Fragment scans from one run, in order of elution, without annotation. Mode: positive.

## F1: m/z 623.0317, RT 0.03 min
(269.9232 7),(287.9352 7),(289.9313 11),(329.9481 6),(331.9443 18),(351.9513 13),(373.9569 7),(393.9639 33),(413.9708 22),(415.9665 17),(455.9831 28),(457.9789 9),(475.9897 33),(477.9856 43),(540.0042 100),(541.0071 12),(558.0153 38),(623.0320 68)

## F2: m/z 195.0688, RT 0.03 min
(70.0321 3),(72.9040 2),(83.0289 6),(98.0301 4),(98.9461 2),(109.0101 2),(110.0434 24),(111.0471 2),(123.0166 13),(124.0862 5),(132.9329 5),(138.0416 100),(139.0446 8),(150.9454 7),(153.0430 2),(154.0512 8),(169.1125 4),(195.0690 28)

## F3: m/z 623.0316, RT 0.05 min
(269.9230 5),(289.9311 8),(331.9436 13),(351.9512 10),(353.9474 5),(373.9569 5),(393.9637 24),(395.9588 5),(413.9712 15),(415.9655 13),(455.9829 20),(457.9786 7),(475.9893 24),(477.9853 38),(540.0035 97),(541.0062 12),(558.0147 33),(623.0312 100)

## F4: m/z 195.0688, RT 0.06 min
(69.0111 1),(70.0314 4),(83.0295 7),(98.0308 4),(109.0114 4),(110.0435 20),(111.0277 2),(123.0162 13),(124.0857 3),(132.9328 3),(138.0419 100),(139.0443 7),(150.9456 5),(153.0448 2),(154.0506 8),(168.9609 1),(169.1123 3),(195.0684 24)

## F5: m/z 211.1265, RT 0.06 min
(70.0318 50),(72.0121 10),(86.0660 13),(98.0302 47),(110.0320 7),(114.0645 29),(130.9375 9),(137.0454 8),(138.1036 82),(139.1081 10),(153.0422 16),(154.0508 100),(155.0593 10),(155.1319 12),(166.1011 8),(183.1284 39),(194.0989 11),(211.1261 82)

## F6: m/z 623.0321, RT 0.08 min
(269.9236 5),(289.9314 7),(331.9441 12),(351.9514 9),(353.9465 5),(373.9570 5),(393.9635 25),(395.9592 5),(413.9711 15),(415.9662 14),(455.9830 21),(457.9793 6),(475.9899 24),(477.9852 38),(540.0038 100),(541.0059 11),(558.0149 32),(623.0312 100)

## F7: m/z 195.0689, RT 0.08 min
(70.0319 3),(72.9042 3),(83.0291 7),(98.0311 3),(98.9459 2),(109.0109 4),(110.0438 24),(111.0265 2),(123.0163 17),(124.0852 6),(132.9335 6),(138.0417 100),(139.0446 10),(150.9462 7),(153.0424 2),(154.0510 10),(169.1124 4),(195.0687 30)

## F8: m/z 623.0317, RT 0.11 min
(269.9238 4),(289.9315 7),(331.9439 12),(333.9403 5),(351.9511 9),(353.9482 4),(393.9635 24),(395.9589 5),(413.9711 14),(415.9657 14),(455.9825 19),(457.9780 7),(475.9897 22),(477.9860 36),(540.0041 94),(541.0064 11),(558.0154 31),(623.0315 100)

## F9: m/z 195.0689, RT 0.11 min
(70.0316 3),(83.0286 7),(98.0307 6),(98.9461 2),(109.0117 6),(110.0441 26),(111.0452 2),(123.0167 13),(124.0872 5),(132.9328 5),(137.0468 2),(138.0417 100),(139.0448 9),(150.9455 8),(153.0444 2),(154.0510 9),(169.1121 3),(195.0690 32)

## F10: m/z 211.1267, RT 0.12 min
(70.0316 65),(72.0103 13),(86.0650 26),(98.0303 47),(111.9961 7),(114.0643 34),(127.0612 15),(134.0335 8),(138.1030 78),(139.1061 15),(148.9490 9),(153.0435 21),(154.0507 100),(155.0556 9),(155.1304 18),(166.1007 13),(183.1293 41),(211.1265 86)

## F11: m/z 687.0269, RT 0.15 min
(169.0755 9),(175.0988 72),(176.0992 8),(177.0408 9),(191.0575 76),(197.0821 20),(200.0239 9),(207.0332 27),(219.0658 100),(235.0429 21),(290.1065 12),(347.1305 14),(355.0713 10),(359.1571 26),(387.1661 8),(441.1638 17),(446.1691 9),(469.1688 11)

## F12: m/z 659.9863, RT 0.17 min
(164.0068 6),(175.0986 9),(177.0038 7),(186.9753 14),(191.0577 43),(200.0235 11),(207.0327 21),(219.0660 100),(235.0412 34),(268.9023 7),(268.9840 10),(290.1114 8),(306.0827 6),(347.1298 6),(350.9082 8),(373.1486 8),(402.1645 8),(416.1794 8)

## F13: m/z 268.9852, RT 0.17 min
(86.0292 2),(98.0307 3),(104.9641 4),(110.0435 3),(120.0545 3),(141.0417 13),(153.0431 3),(156.0546 3),(164.0970 3),(165.0805 19),(182.1089 2),(183.0929 17),(184.0964 2),(195.0569 2),(210.1061 13),(211.0903 100),(212.0929 11),(253.1156 2)

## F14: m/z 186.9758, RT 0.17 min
(70.0308 23),(72.0467 9),(82.0335 9),(84.0496 79),(85.0088 100),(86.0646 9),(95.0309 11),(96.0531 12),(98.0312 10),(104.9643 17),(112.0483 9),(113.0081 24),(114.0156 38),(116.0445 11),(124.0475 10),(139.0012 8),(141.0782 18),(169.0751 35)

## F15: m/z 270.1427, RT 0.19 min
(86.0293 5),(98.0309 6),(110.0438 5),(120.0546 6),(123.0295 2),(141.0421 24),(142.0452 2),(156.0543 3),(164.0967 3),(165.0810 24),(166.0838 3),(170.0475 2),(183.0931 19),(184.0961 2),(210.1064 10),(211.0904 100),(212.0936 11),(270.1429 11)

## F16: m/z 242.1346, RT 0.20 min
(84.0497 18),(86.0291 18),(112.0486 5),(114.0278 4),(134.0720 7),(141.0420 100),(142.0458 6),(151.1004 4),(155.0591 10),(157.0750 6),(169.0400 7),(170.0477 35),(179.0975 6),(185.0726 13),(197.1101 12),(225.1072 82),(226.1101 9),(242.1357 7)

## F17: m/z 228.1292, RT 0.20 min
(70.0320 8),(84.0500 8),(96.0510 3),(98.0310 39),(99.0268 20),(110.0434 5),(123.0663 4),(124.0498 4),(125.0455 32),(141.0784 100),(142.0818 7),(154.0511 18),(169.0761 98),(170.0794 9),(181.1139 4),(209.1109 21),(210.1143 4),(228.1289 7)

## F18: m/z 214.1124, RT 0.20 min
(70.0320 8),(82.0324 2),(84.0500 4),(85.0088 25),(98.0309 47),(99.0341 3),(109.0480 2),(110.0417 2),(113.0075 10),(116.0435 2),(125.0451 2),(127.0611 64),(128.0641 5),(136.0367 4),(155.0592 100),(156.0624 8),(197.0842 4),(214.1130 7)

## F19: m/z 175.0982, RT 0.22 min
(68.0163 2),(70.0318 100),(71.0152 4),(71.0361 4),(72.0473 6),(84.0499 15),(85.0537 1),(96.0149 1),(98.0309 2),(98.9463 2),(110.0419 4),(112.0584 4),(115.0573 2),(116.0437 8),(118.0607 3),(130.0724 25),(158.0708 4),(175.0989 6)

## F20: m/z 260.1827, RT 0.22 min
(84.0496 100),(85.0530 6),(86.0657 20),(98.0310 3),(110.0433 2),(112.0493 2),(125.0457 2),(127.0614 2),(129.0770 14),(130.0610 43),(131.0651 3),(147.0895 20),(155.0589 7),(181.0770 2),(197.1457 2),(199.0889 3),(243.1557 3),(260.1833 2)

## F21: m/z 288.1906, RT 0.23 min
(70.0317 19),(86.0655 24),(112.0593 13),(115.0596 5),(116.0438 25),(130.0720 15),(156.0907 9),(157.0866 4),(158.0703 26),(175.0983 100),(176.1011 7),(185.0834 3),(212.1110 3),(228.1541 3),(229.1387 6),(253.1514 5),(271.1630 12),(288.1903 23)

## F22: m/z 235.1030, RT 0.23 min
(70.0316 5),(81.0130 4),(82.0210 8),(83.0289 6),(84.0494 2),(93.0149 6),(110.0436 100),(111.0463 5),(121.0133 4),(137.0468 3),(138.0419 3),(149.0478 4),(154.0509 5),(162.0807 16),(166.0399 5),(207.1063 7),(217.0912 8),(235.1032 42)

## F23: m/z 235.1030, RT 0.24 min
(70.0318 5),(81.0131 3),(82.0210 9),(83.0289 6),(93.0148 6),(110.0436 100),(111.0466 6),(121.0132 4),(137.0465 2),(138.0417 3),(149.0478 3),(154.0511 6),(155.0586 2),(162.0807 14),(166.0394 5),(207.1061 7),(217.0909 8),(235.1030 38)

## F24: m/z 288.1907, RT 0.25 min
(70.0316 24),(86.0655 25),(98.0309 4),(112.0594 16),(115.0596 6),(116.0437 27),(130.0722 18),(136.0372 17),(152.0339 10),(156.0903 8),(157.0861 4),(158.0702 27),(175.0982 100),(176.1008 8),(229.1385 6),(253.1512 4),(271.1631 13),(288.1903 24)

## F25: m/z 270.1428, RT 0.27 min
(70.0318 3),(86.0292 4),(98.0308 4),(110.0435 16),(120.0547 5),(136.0372 21),(137.0220 2),(137.0394 2),(141.0420 24),(165.0808 20),(166.0836 2),(170.0477 2),(183.0931 14),(193.0811 2),(210.1060 5),(211.0903 100),(212.0935 11),(270.1427 8)

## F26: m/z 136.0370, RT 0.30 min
(64.9797 2),(66.9948 2),(77.0060 2),(82.0090 1),(91.0245 3),(91.9943 21),(92.9970 2),(94.0105 6),(95.0198 1),(95.0294 1),(103.0256 4),(109.0228 4),(110.0078 1),(119.0088 100),(120.0111 6),(121.0387 2),(136.0374 44)

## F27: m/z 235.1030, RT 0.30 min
(70.0319 13),(82.0209 8),(83.0288 7),(84.0495 13),(93.0151 6),(110.0437 100),(111.0463 5),(127.0613 5),(129.0774 5),(146.0363 5),(155.0589 31),(156.0582 6),(162.0806 12),(166.0398 4),(175.0983 5),(207.1059 4),(217.0912 5),(235.1033 28)

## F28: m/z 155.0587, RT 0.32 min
(68.0163 2),(70.0318 68),(71.0342 3),(80.0171 3),(82.0338 46),(83.0405 6),(85.0084 13),(97.0471 2),(98.0309 9),(99.0625 11),(110.0332 5),(112.0485 2),(114.0154 2),(127.0611 41),(128.0638 3),(138.0303 2),(153.0435 4),(155.0591 100)

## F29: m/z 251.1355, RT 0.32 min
(70.0318 4),(82.0211 2),(83.0290 2),(93.0149 2),(98.0310 11),(110.0437 29),(111.0464 2),(120.0544 2),(122.0704 3),(125.0452 23),(154.0514 3),(166.0397 2),(167.0968 35),(178.1137 8),(194.1102 5),(195.0942 100),(223.1388 2),(251.1358 4)

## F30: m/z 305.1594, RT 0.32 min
(70.0317 13),(84.0496 23),(86.0656 11),(110.0437 100),(116.0437 29),(129.0770 46),(155.0592 28),(156.0549 15),(166.0398 25),(176.0983 10),(209.0748 10),(223.1390 13),(224.1591 11),(226.1025 9),(227.0964 7),(234.1081 13),(235.1043 15),(251.1357 20)

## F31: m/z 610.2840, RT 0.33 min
(110.0438 12),(127.0611 57),(155.0592 56),(171.0555 13),(189.0679 32),(235.1039 12),(250.1042 13),(253.1153 15),(268.1166 20),(286.1276 100),(287.1306 14),(325.1411 21),(422.1978 20),(456.2047 25),(466.2733 13),(494.2693 20),(553.2609 21),(610.2858 70)

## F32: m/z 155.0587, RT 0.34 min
(68.0160 2),(70.0317 65),(71.0357 4),(82.0336 51),(83.0393 6),(85.0087 15),(97.0473 1),(98.0310 9),(99.0626 12),(110.0331 5),(112.0481 2),(114.0149 2),(125.0450 2),(127.0611 46),(128.0643 3),(138.0330 2),(153.0440 5),(155.0591 100)

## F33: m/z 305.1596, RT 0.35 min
(70.0317 18),(84.0495 28),(86.0657 16),(110.0438 100),(116.0436 31),(127.0615 10),(129.0770 55),(155.0591 35),(156.0547 16),(166.0395 28),(176.0980 12),(178.1136 9),(209.0749 12),(223.1389 12),(224.1591 11),(234.1082 15),(235.1039 16),(251.1361 23)

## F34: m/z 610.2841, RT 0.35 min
(110.0436 11),(127.0611 61),(155.0591 59),(171.0558 15),(189.0679 34),(235.1038 11),(250.1042 12),(253.1152 13),(268.1163 21),(286.1276 100),(287.1304 15),(325.1407 22),(422.1978 19),(456.2047 24),(466.2729 11),(494.2692 18),(553.2606 21),(610.2845 62)

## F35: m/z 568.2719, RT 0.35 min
(70.0317 14),(127.0612 100),(155.0591 89),(169.0765 13),(171.0558 14),(189.0678 15),(244.1143 56),(250.1042 11),(268.1163 25),(286.1275 23),(301.1394 10),(325.1411 16),(339.1570 10),(414.1924 47),(415.1958 10),(493.2373 12),(511.2487 28),(568.2720 58)

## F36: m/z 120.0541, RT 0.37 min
(65.0052 3),(77.0063 36),(78.0092 3),(81.0016 3),(91.0242 56),(92.0272 6),(93.0307 2),(94.0358 1),(95.0196 29),(96.0227 2),(102.0183 10),(103.0256 100),(104.0283 14),(105.0166 15),(106.0194 2),(117.0315 3),(118.0390 9),(120.0546 18)

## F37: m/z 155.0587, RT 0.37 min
(68.0153 2),(70.0317 68),(71.0351 3),(80.0186 2),(82.0336 47),(83.0394 7),(85.0091 13),(93.0153 1),(97.0469 2),(98.0308 14),(99.0628 13),(110.0348 3),(114.0153 3),(125.0459 3),(127.0611 40),(128.0645 2),(153.0429 5),(155.0588 100)

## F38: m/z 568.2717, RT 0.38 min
(70.0318 14),(127.0612 100),(128.0641 9),(155.0591 85),(169.0763 15),(171.0558 14),(244.1144 60),(250.1045 12),(268.1162 24),(286.1281 9),(301.1397 11),(325.1413 17),(339.1573 10),(414.1927 46),(415.1953 10),(493.2376 12),(511.2488 27),(568.2724 53)

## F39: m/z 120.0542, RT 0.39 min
(65.0034 3),(77.0062 39),(78.0093 2),(80.0158 2),(81.0024 2),(91.0236 55),(92.0277 3),(93.0376 3),(95.0196 25),(96.0230 2),(102.0180 15),(103.0256 100),(104.0286 12),(105.0165 9),(106.0184 2),(117.0304 1),(118.0388 12),(120.0539 13)

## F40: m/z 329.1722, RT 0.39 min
(70.0317 12),(84.0493 2),(86.0654 3),(103.0257 4),(110.0434 2),(120.0544 100),(121.0578 6),(127.0611 40),(128.0641 3),(129.0769 3),(131.0242 4),(149.0368 3),(155.0590 26),(156.0600 2),(166.0648 31),(167.0676 2),(169.1125 7),(173.0714 3)

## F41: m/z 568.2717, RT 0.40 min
(70.0317 18),(127.0611 100),(129.0769 14),(155.0591 84),(156.0598 11),(169.0762 14),(171.0553 15),(187.0879 10),(189.0678 12),(244.1143 63),(250.1034 12),(268.1165 23),(301.1396 12),(325.1409 17),(414.1924 44),(493.2379 12),(511.2482 27),(568.2727 54)

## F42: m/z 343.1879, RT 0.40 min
(70.0318 29),(72.0478 7),(84.0494 6),(86.0655 7),(110.0436 16),(127.0609 62),(128.0641 4),(129.0769 15),(141.0784 4),(155.0589 46),(156.0588 4),(157.0754 4),(175.0984 4),(187.0882 100),(188.0916 9),(227.0865 6),(244.1141 27),(245.1164 4)

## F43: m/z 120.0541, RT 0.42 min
(65.0041 5),(77.0062 43),(78.0115 4),(81.0019 5),(91.0241 65),(92.0274 8),(93.0391 5),(94.0404 2),(95.0197 26),(96.0231 3),(102.0180 9),(103.0255 100),(104.0288 17),(105.0166 9),(117.0290 3),(118.0384 14),(120.0541 16)

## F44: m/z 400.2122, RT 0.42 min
(70.0317 34),(110.0434 8),(120.0543 8),(127.0610 72),(129.0768 15),(141.0782 49),(147.0530 12),(155.0591 100),(156.0600 11),(157.0746 11),(169.0760 49),(175.0979 12),(198.1051 12),(226.1021 38),(244.1141 89),(245.1176 10),(254.1356 11),(301.1391 34)

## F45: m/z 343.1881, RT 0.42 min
(70.0316 30),(72.0477 7),(84.0494 7),(86.0657 8),(110.0435 16),(127.0610 62),(128.0644 5),(129.0768 13),(141.0783 5),(155.0590 47),(175.0984 4),(187.0882 100),(188.0910 10),(225.1441 9),(226.1019 4),(227.0866 6),(242.1714 8),(244.1139 25)

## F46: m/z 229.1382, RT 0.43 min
(69.0366 7),(70.0318 100),(71.0349 4),(72.0473 8),(84.0133 5),(84.0496 21),(86.0656 74),(87.0681 3),(110.0439 17),(116.0437 4),(120.0541 7),(129.0769 12),(130.0619 5),(156.0536 4),(175.0983 3),(183.0920 4),(183.1290 3),(229.1380 4)

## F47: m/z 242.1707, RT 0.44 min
(84.0496 40),(85.0086 17),(86.0654 27),(112.0484 28),(113.0073 21),(113.0800 64),(114.0148 11),(120.0543 21),(141.0783 100),(142.0810 8),(152.1207 51),(169.0761 10),(170.0836 16),(180.1180 9),(181.0769 9),(197.1463 51),(225.1432 80),(226.1465 10)

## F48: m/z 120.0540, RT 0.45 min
(65.0048 5),(77.0059 39),(78.0099 5),(81.0026 3),(91.0242 59),(92.0261 6),(93.0397 8),(95.0198 37),(96.0226 8),(102.0183 9),(103.0258 100),(104.0302 12),(105.0167 18),(105.0428 9),(106.0188 4),(118.0387 15),(120.0537 12)

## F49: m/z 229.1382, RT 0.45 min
(69.0365 7),(70.0318 100),(71.0351 5),(72.0476 8),(84.0135 4),(84.0494 22),(86.0656 64),(87.0691 3),(110.0438 16),(116.0436 7),(120.0543 5),(129.0769 13),(130.0397 3),(130.0620 4),(156.0537 4),(181.0765 3),(183.0932 5),(183.1304 3)

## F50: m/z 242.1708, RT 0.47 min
(84.0495 41),(85.0085 16),(86.0654 28),(112.0484 26),(113.0073 21),(113.0801 63),(114.0147 10),(120.0545 12),(141.0782 100),(142.0812 8),(152.1205 49),(169.0760 10),(170.0836 15),(180.1180 8),(181.0770 13),(197.1463 50),(225.1433 74),(226.1467 10)

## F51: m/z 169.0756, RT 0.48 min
(70.0317 100),(71.0342 5),(72.0112 21),(84.0502 6),(96.0510 25),(98.0307 33),(103.0256 4),(104.0290 14),(106.0364 4),(120.0546 4),(121.0579 17),(124.0503 10),(134.0352 39),(141.0786 12),(152.0473 15),(154.0512 7),(167.0604 5),(169.0759 58)

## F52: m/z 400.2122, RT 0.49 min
(70.0317 43),(127.0611 76),(129.0771 10),(141.0782 41),(147.0531 8),(155.0590 100),(156.0611 8),(157.0746 9),(169.0760 38),(169.1126 38),(175.0958 9),(197.1099 8),(198.1058 11),(226.1021 35),(244.1142 68),(254.1355 11),(272.1473 9),(301.1389 26)

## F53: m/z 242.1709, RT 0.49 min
(84.0496 46),(85.0086 16),(86.0655 30),(112.0485 26),(113.0073 24),(113.0801 68),(114.0147 12),(120.0545 12),(129.0768 10),(141.0782 100),(152.1205 47),(169.0755 10),(170.0837 16),(180.1183 10),(181.0772 13),(197.1459 51),(225.1431 72),(226.1460 10)

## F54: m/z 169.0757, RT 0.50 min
(70.0315 100),(71.0345 6),(72.0113 17),(84.0489 4),(96.0513 25),(98.0309 23),(99.0350 4),(103.0239 3),(104.0292 8),(121.0567 5),(124.0497 11),(134.0351 37),(135.0398 3),(141.0783 10),(152.0477 14),(154.0509 5),(167.0591 5),(169.0761 53)

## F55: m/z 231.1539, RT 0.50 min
(69.0362 6),(70.0317 85),(71.0349 5),(72.0476 66),(84.0495 24),(84.9972 4),(86.0654 100),(91.0240 8),(103.0260 6),(110.0439 25),(116.0434 17),(120.0544 14),(129.0771 8),(130.0397 6),(130.0622 4),(132.0772 6),(136.0518 5),(156.0541 11)

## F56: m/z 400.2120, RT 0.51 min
(70.0316 42),(110.0435 8),(127.0610 80),(129.0768 18),(141.0783 34),(155.0590 100),(156.0609 9),(157.0744 10),(169.0762 34),(169.1124 40),(187.0882 20),(197.1097 10),(198.1056 10),(226.1022 33),(244.1140 60),(254.1351 10),(272.1474 10),(301.1392 21)

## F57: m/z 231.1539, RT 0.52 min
(70.0318 60),(71.0353 5),(72.0477 70),(73.0514 4),(84.0494 25),(86.0655 100),(87.0689 6),(91.0236 5),(103.0255 5),(110.0433 30),(116.0436 21),(120.0547 16),(129.0770 9),(130.0399 6),(132.0765 7),(136.0505 5),(156.0546 9),(159.0691 4)

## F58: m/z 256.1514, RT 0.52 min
(70.0318 91),(84.0497 43),(86.0655 22),(110.0436 24),(120.0543 15),(127.0610 70),(129.0770 47),(130.0614 52),(147.0895 74),(155.0591 32),(156.0556 9),(175.0983 10),(183.1292 43),(195.0938 15),(211.1273 10),(226.1381 16),(244.1505 100),(245.1537 13)

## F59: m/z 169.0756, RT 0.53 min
(70.0318 100),(71.0341 7),(72.0116 18),(84.0493 14),(96.0509 25),(98.0303 35),(104.0299 15),(106.0363 8),(115.0275 6),(121.0558 11),(124.0494 11),(130.0393 5),(134.0349 86),(141.0780 7),(152.0472 17),(153.0448 5),(154.0499 7),(169.0763 68)

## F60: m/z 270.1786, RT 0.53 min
(70.0319 2),(84.0498 2),(85.0085 2),(86.0656 6),(98.0310 27),(110.0407 3),(113.0802 6),(138.1035 15),(141.0783 12),(155.0593 2),(166.1014 19),(182.1456 2),(183.1294 76),(184.1326 9),(211.1266 100),(212.1298 12),(253.1512 4),(270.1792 14)

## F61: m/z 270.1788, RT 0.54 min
(70.0319 2),(85.0085 3),(86.0656 6),(98.0310 29),(110.0339 5),(113.0801 7),(138.1035 15),(141.0784 14),(155.0588 2),(165.1173 2),(166.1013 17),(182.1457 2),(183.1294 80),(184.1329 9),(211.1267 100),(212.1297 12),(253.1511 5),(270.1791 13)

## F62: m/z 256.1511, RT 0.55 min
(70.0317 89),(84.0494 48),(86.0656 19),(110.0436 28),(112.0591 10),(120.0549 19),(127.0612 68),(129.0768 52),(130.0612 56),(147.0894 69),(155.0591 30),(156.0559 8),(183.1293 47),(195.0942 14),(211.1275 8),(226.1387 18),(244.1507 100),(245.1532 12)

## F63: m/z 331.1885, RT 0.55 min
(70.0317 12),(72.0476 42),(84.0496 11),(86.0656 44),(110.0438 10),(112.0592 5),(116.0437 5),(120.0543 9),(127.0613 4),(129.0769 100),(130.0787 8),(143.0941 7),(157.0752 13),(158.0707 6),(175.0924 20),(183.1291 5),(185.1448 7),(217.1013 8)

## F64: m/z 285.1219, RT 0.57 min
(82.0212 7),(83.0288 7),(84.0495 3),(93.0148 5),(95.0309 3),(110.0437 100),(111.0465 6),(120.0545 38),(121.0577 4),(129.0769 3),(130.0401 4),(166.0400 8),(212.1008 34),(213.1043 6),(224.1024 3),(257.1257 9),(268.0947 7),(285.1220 20)

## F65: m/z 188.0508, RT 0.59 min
(91.0241 24),(92.0278 3),(115.0272 43),(116.0321 9),(117.0314 21),(118.0385 100),(119.0419 11),(127.0286 2),(128.0254 2),(142.0413 29),(143.0491 78),(144.0558 29),(145.0430 2),(145.0599 3),(146.0365 32),(147.0397 4),(155.0376 3),(170.0388 12)

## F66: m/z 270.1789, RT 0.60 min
(70.0317 4),(84.0494 3),(86.0654 7),(98.0308 30),(110.0351 4),(113.0801 8),(120.0545 2),(129.0774 2),(138.1035 14),(141.0784 15),(166.1011 17),(182.1457 3),(183.1294 80),(184.1326 9),(211.1267 100),(212.1297 12),(253.1516 4),(270.1793 13)

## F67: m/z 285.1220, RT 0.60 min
(70.0319 5),(82.0210 7),(83.0289 6),(84.0494 6),(110.0437 100),(111.0470 6),(118.0387 8),(120.0545 38),(130.0400 6),(144.0573 10),(146.0367 32),(166.0398 7),(188.0512 34),(189.0548 5),(212.1008 30),(257.1256 8),(268.0948 5),(285.1222 17)

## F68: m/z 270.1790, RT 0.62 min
(70.0317 3),(84.0496 3),(86.0655 7),(98.0308 29),(110.0355 5),(113.0803 9),(129.0770 2),(138.1037 14),(141.0784 17),(165.1175 3),(166.1012 16),(183.1294 84),(184.1331 9),(210.1422 2),(211.1268 100),(212.1298 11),(253.1514 4),(270.1792 13)

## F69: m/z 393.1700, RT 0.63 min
(70.0318 2),(84.0494 3),(86.0292 32),(86.0653 2),(110.0437 2),(120.0544 60),(121.0576 6),(129.0770 5),(136.0512 3),(143.0583 2),(147.0898 2),(171.0560 2),(177.0818 23),(178.0848 3),(189.0678 100),(190.0707 8),(230.1234 2),(244.1508 2)

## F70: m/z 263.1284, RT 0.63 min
(69.0365 9),(70.0319 44),(84.0129 4),(84.0495 19),(86.0655 100),(87.0684 4),(102.0263 4),(103.0260 4),(104.0249 10),(110.0438 20),(120.0542 21),(129.0771 12),(130.0622 4),(133.0069 14),(136.0513 5),(146.0366 4),(150.0354 11),(156.0543 6)

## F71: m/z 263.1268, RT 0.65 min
(69.0367 6),(70.0317 100),(71.0348 6),(84.0495 14),(86.0654 70),(87.0688 5),(103.0258 5),(104.0246 9),(110.0436 16),(112.0588 3),(120.0544 28),(129.0773 8),(130.0612 4),(133.0066 10),(136.0522 4),(146.0359 3),(150.0360 6),(156.0559 5)

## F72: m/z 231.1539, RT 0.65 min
(70.0318 20),(71.0343 2),(72.0476 100),(73.0510 6),(84.0497 11),(86.0656 35),(87.0684 3),(98.0289 2),(103.0253 2),(110.0436 10),(116.0438 37),(117.0460 3),(120.0548 8),(129.0772 4),(132.0555 2),(132.0775 6),(156.0549 2),(159.0692 2)

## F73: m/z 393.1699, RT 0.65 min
(70.0320 3),(84.0494 3),(86.0290 34),(86.0655 2),(110.0437 3),(120.0543 65),(121.0577 6),(129.0772 5),(136.0514 4),(143.0571 2),(147.0892 2),(171.0548 2),(177.0817 25),(178.0844 3),(189.0676 100),(190.0708 7),(244.1510 3),(309.1687 3)

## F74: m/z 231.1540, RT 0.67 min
(70.0316 20),(72.0476 100),(73.0513 4),(84.0496 12),(86.0654 35),(87.0690 3),(103.0254 2),(110.0438 10),(116.0438 33),(117.0468 3),(120.0544 7),(129.0768 4),(130.0406 2),(132.0561 1),(132.0765 7),(142.0815 2),(156.0535 1),(211.1020 1)

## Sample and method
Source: Paenibacillus
Mass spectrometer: impact HD
Run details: medium: Nutrient Broth; material: bacterial culture extract; time: 48 h
Title: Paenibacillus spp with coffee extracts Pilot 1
